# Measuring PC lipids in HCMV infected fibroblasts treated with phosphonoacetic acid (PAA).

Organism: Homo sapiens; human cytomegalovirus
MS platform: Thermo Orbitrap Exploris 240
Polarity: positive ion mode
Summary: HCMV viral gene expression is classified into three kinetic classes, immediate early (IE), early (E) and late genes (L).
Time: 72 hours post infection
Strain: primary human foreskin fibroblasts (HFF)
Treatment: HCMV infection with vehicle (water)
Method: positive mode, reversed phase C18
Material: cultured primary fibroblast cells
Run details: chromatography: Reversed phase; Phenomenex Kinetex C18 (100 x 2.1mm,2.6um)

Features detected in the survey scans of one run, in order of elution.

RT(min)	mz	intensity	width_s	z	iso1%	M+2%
2.66	453.7847	5.1e5	6	-	-	-
2.66	470.8118	2.3e5	4	-	-	-
2.66	503.8217	1.7e5	5	-	-	-
2.76	471.7955	1.6e5	4	-	-	-
2.76	379.0138	8.4e4	4	-	-	-
2.79	558.1882	7.1e4	16	-	-	-
2.81	389.1115	1.2e5	26	-	-	-
2.86	470.8115	4.1e5	5	-	-	-
2.86	350.9823	2.9e5	13	-	-	-
2.86	453.7847	2.5e5	8	-	-	-
2.86	379.0138	1.9e5	12	-	-	-
2.86	511.8471	1.7e5	16	-	-	-
2.86	531.8530	1.1e5	12	-	-	-
2.86	573.9000	8.8e4	11	-	-	-
2.91	485.8112	4.5e5	10	-	-	-
2.91	471.7956	3.4e5	7	-	-	-
2.91	467.8370	3.2e5	6	-	-	-
2.91	439.8057	2.4e5	9	-	-	-
2.91	453.8579	1.5e5	8	-	-	-
2.91	481.8890	1.2e5	5	-	-	-
2.91	363.7897	7.8e4	9	-	-	-
2.97	790.5884	6.7e4	21	-	-	-
3.08	345.1849	1.3e5	34	-	-	-
3.10	350.9824	2.4e5	4	-	-	-
3.13	467.8369	5.6e5	6	-	-	-
3.13	485.8111	5.3e5	6	1	13	6
3.13	471.7955	4.4e5	6	1	14	-
3.13	439.8058	4.1e5	7	-	-	-
3.13	453.7848	3.0e5	6	-	-	-
3.13	453.8578	2.7e5	7	-	-	-
3.13	408.7873	2.1e5	9	-	-	-
3.13	514.8446	1.2e5	11	-	-	-
3.13	267.1719	1.1e5	28	1	21	-
3.13	469.8001	1.1e5	9	-	-	-
3.13	531.8530	1.1e5	11	-	-	-
3.13	483.8160	1.0e5	8	-	-	-
3.13	465.8419	1.0e5	9	-	-	-
3.13	503.8220	9.7e4	11	-	-	-
3.15	300.2897	8.8e4	48	1	23	-
3.16	205.0859	1.1e5	48	-	-	-
